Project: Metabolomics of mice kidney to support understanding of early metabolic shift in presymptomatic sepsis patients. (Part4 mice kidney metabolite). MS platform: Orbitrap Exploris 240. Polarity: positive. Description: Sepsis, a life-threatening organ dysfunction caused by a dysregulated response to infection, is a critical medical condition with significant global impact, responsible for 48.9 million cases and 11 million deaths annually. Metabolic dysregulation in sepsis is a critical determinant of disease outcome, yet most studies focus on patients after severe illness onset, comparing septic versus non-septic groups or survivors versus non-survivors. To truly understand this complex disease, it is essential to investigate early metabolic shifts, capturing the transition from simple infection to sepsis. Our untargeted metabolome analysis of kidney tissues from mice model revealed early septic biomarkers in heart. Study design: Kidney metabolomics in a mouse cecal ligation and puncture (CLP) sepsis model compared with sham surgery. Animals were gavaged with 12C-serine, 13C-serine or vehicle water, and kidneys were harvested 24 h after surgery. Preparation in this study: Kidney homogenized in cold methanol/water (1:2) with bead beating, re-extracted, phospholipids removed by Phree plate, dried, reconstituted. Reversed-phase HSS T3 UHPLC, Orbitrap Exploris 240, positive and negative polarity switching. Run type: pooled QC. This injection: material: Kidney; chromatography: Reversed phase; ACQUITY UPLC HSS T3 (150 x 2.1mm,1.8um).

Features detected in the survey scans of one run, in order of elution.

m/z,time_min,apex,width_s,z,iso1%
233.190,9.06,1.6e6,3,1,15
275.222,9.06,7.0e5,4,-,-
355.215,9.06,4.0e5,3,-,-
183.174,9.06,2.3e5,5,-,-
392.281,9.07,5.6e5,5,-,-
397.237,9.07,5.5e5,6,-,-
792.590,9.07,3.4e5,9,-,-
415.248,9.07,3.3e5,5,-,-
316.285,9.07,2.6e5,3,-,-
380.301,9.08,2.0e6,5,-,-
719.491,9.08,7.1e5,3,-,-
357.244,9.08,4.6e5,5,-,-
406.297,9.08,3.1e5,3,-,-
375.255,9.08,2.8e5,4,-,-
659.482,9.08,2.8e5,12,-,-
727.479,9.08,2.7e5,3,-,-
675.746,9.09,2.3e5,5,-,-
784.586,9.11,2.8e5,7,-,-
297.082,9.12,6.9e5,5,-,-
321.167,9.12,6.0e5,3,-,-
789.039,9.12,3.7e5,3,-,-
200.201,9.13,1.1e6,5,-,-
713.129,9.13,2.5e5,9,-,-
308.936,9.13,2.5e5,79,-,-
382.837,9.13,2.4e5,23,-,-
421.323,9.14,7.8e5,4,-,-
363.320,9.14,7.7e5,3,-,-
163.112,9.14,2.7e5,7,-,-
750.558,9.16,2.6e5,8,-,-
247.227,9.17,7.8e5,8,-,-
423.241,9.17,5.3e5,4,-,-
835.393,9.17,4.0e5,5,-,-
467.205,9.17,4.0e5,4,-,-
698.265,9.17,3.2e5,7,-,-
336.311,9.18,1.8e6,4,1,18
443.205,9.18,1.7e6,4,1,21
421.223,9.18,9.2e5,4,-,-
416.268,9.18,8.6e5,4,-,-
459.179,9.18,7.9e5,4,-,-
319.284,9.18,7.0e5,4,-,-
835.569,9.18,6.5e5,13,-,-
255.232,9.18,3.4e5,10,-,-
749.717,9.18,2.7e5,7,-,-
709.186,9.19,2.0e6,10,-,-
788.426,9.19,5.0e5,3,-,-
747.563,9.19,4.3e5,14,-,-
837.331,9.19,3.9e5,6,-,-
745.669,9.19,3.7e5,7,-,-
790.035,9.19,3.3e5,5,-,-
886.041,9.19,3.2e5,5,-,-
708.433,9.19,2.3e5,8,-,-
714.278,9.19,2.2e5,5,-,-
746.352,9.20,9.2e5,14,-,-
789.204,9.20,7.6e5,6,1,44
308.280,9.20,5.4e5,6,-,-
326.378,9.20,3.8e5,3,-,-
291.253,9.22,1.2e6,8,-,-
675.558,9.22,9.4e5,6,-,-
710.334,9.22,6.8e5,8,-,-
352.306,9.22,4.8e5,10,-,-
837.740,9.22,4.8e5,5,-,-
747.986,9.22,3.7e5,5,-,-
753.397,9.22,3.0e5,7,-,-
711.831,9.22,2.6e5,8,-,-
273.185,9.23,1.2e6,4,-,-
787.705,9.23,1.2e6,3,-,-
709.085,9.23,1.1e6,10,-,-
335.279,9.23,5.3e5,5,-,-
712.032,9.23,5.2e5,8,1,47
787.650,9.23,5.0e5,7,-,-
675.367,9.23,4.1e5,9,3,137
396.332,9.23,4.0e5,5,-,-
945.109,9.23,3.3e5,11,-,-
750.713,9.23,2.6e5,6,-,-
709.436,9.24,1.6e6,11,-,-
886.417,9.24,1.3e6,10,-,-
834.099,9.24,1.3e6,9,-,-
709.486,9.24,1.0e6,11,-,-
747.615,9.24,7.6e5,11,-,-
886.104,9.24,5.3e5,9,-,-
709.635,9.24,5.0e5,12,-,-
712.283,9.24,3.8e5,12,-,-
746.247,9.24,3.8e5,12,-,-
749.192,9.24,3.7e5,6,-,-
750.661,9.24,3.7e5,6,-,-
792.481,9.24,3.5e5,6,-,-
886.479,9.25,1.5e6,10,-,-
746.826,9.25,1.2e6,9,1,58
886.605,9.25,9.9e5,7,-,-
710.485,9.25,8.3e5,9,1,42
712.182,9.25,6.3e5,6,-,-
709.685,9.25,6.3e5,6,-,-
712.132,9.25,6.0e5,5,-,-
675.462,9.25,5.8e5,13,3,78
791.256,9.25,4.9e5,6,-,-
946.843,9.25,4.8e5,10,-,-
746.983,9.25,4.7e5,10,-,-
945.642,9.25,4.3e5,9,-,-
837.624,9.25,3.7e5,7,-,-
788.205,9.26,1.9e6,5,-,-
886.354,9.26,1.8e6,4,1,52
788.261,9.26,1.8e6,7,1,47
359.243,9.26,1.7e6,5,1,22
886.230,9.26,1.5e6,3,-,-
886.166,9.26,1.4e6,5,-,-
834.511,9.26,1.2e6,10,-,-
394.280,9.26,1.1e6,5,-,-
746.879,9.26,9.9e5,7,1,75
789.370,9.26,9.3e5,9,-,-
790.979,9.26,6.6e5,5,-,-
887.666,9.26,6.6e5,7,-,-
946.643,9.26,6.6e5,6,-,-
886.667,9.26,6.0e5,8,-,-
837.507,9.26,5.7e5,8,1,53
833.979,9.26,5.6e5,3,-,-
711.932,9.26,5.3e5,12,-,-
837.448,9.26,5.2e5,7,-,-
747.932,9.26,5.2e5,6,-,-
835.746,9.26,4.6e5,13,-,-
835.924,9.26,4.5e5,6,-,-
676.701,9.26,4.3e5,7,-,-
790.536,9.26,4.0e5,5,2,154
708.333,9.26,4.0e5,10,-,-
795.255,9.26,3.5e5,5,-,-
503.205,9.26,3.4e5,3,-,-
790.426,9.26,3.0e5,7,3,171
790.593,9.26,3.0e5,4,-,-
271.227,9.26,2.2e5,4,-,-
787.760,9.27,1.8e6,4,3,157
292.248,9.27,1.4e6,4,-,-
487.231,9.27,1.3e6,3,-,-
709.135,9.27,1.3e6,13,-,-
789.315,9.27,1.1e6,7,-,-
465.249,9.27,1.1e6,4,-,-
834.687,9.27,8.9e5,6,1,68
788.371,9.27,8.6e5,5,-,-
834.569,9.27,7.6e5,14,-,-
835.626,9.27,7.2e5,9,-,-
675.653,9.27,7.1e5,9,-,-
709.585,9.27,6.8e5,12,1,69
790.811,9.27,6.7e5,4,2,68
579.405,9.27,6.2e5,3,-,-
833.920,9.27,6.1e5,3,-,-
363.311,9.27,6.1e5,3,-,-
750.611,9.27,5.7e5,5,1,70
203.086,9.27,4.8e5,8,-,-
713.081,9.27,4.8e5,5,-,-
886.729,9.27,4.5e5,9,-,-
323.200,9.27,4.5e5,3,-,-
109.101,9.27,4.1e5,5,-,-
318.244,9.27,3.7e5,3,-,-
415.210,9.27,3.6e5,5,-,-
742.770,9.27,3.3e5,5,-,-
301.218,9.27,3.0e5,3,-,-
306.264,9.27,2.6e5,3,-,-
709.336,9.28,1.9e6,11,-,-
886.291,9.28,1.4e6,7,1,26
709.536,9.28,1.4e6,5,1,40
886.542,9.28,1.1e6,9,1,66
945.309,9.28,8.7e5,8,-,-
789.092,9.28,8.5e5,8,3,74
749.454,9.28,8.3e5,6,-,-
749.296,9.28,7.2e5,11,-,-
887.479,9.28,7.0e5,9,-,-
945.243,9.28,6.7e5,7,3,93
749.507,9.28,6.3e5,10,1,65
749.401,9.28,6.1e5,10,-,-
887.854,9.28,5.9e5,4,-,-
709.035,9.28,5.8e5,10,-,-
945.177,9.28,5.6e5,9,3,217
746.930,9.28,5.5e5,11,-,-
835.863,9.28,5.2e5,7,1,84
95.085,9.28,4.2e5,5,-,-
750.033,9.28,3.4e5,4,-,-
837.269,9.28,3.3e5,16,-,-
889.725,9.28,3.3e5,8,-,-
889.847,9.28,3.1e5,14,-,-
787.093,9.28,2.8e5,10,-,-
834.452,9.29,1.8e6,9,1,42
787.816,9.29,1.6e6,11,2,50
834.037,9.29,1.4e6,4,-,-
268.227,9.29,1.2e6,3,-,-
945.377,9.29,1.1e6,9,-,-
945.444,9.29,1.0e6,5,-,-
191.179,9.29,9.8e5,4,-,-
710.634,9.29,8.4e5,8,-,-
834.626,9.29,8.1e5,7,-,-
790.922,9.29,8.0e5,7,-,-
710.435,9.29,7.3e5,11,1,60
887.729,9.29,5.7e5,9,-,-
749.665,9.29,4.9e5,8,-,-
745.508,9.29,4.5e5,5,-,-
711.881,9.29,4.4e5,13,-,-
887.417,9.29,4.4e5,10,2,134
712.083,9.29,4.2e5,12,-,-
676.556,9.29,3.8e5,8,-,-
833.272,9.29,3.7e5,5,-,-
887.605,9.29,3.6e5,8,-,-
711.334,9.29,2.6e5,12,-,-
675.510,9.30,9.5e5,9,-,-
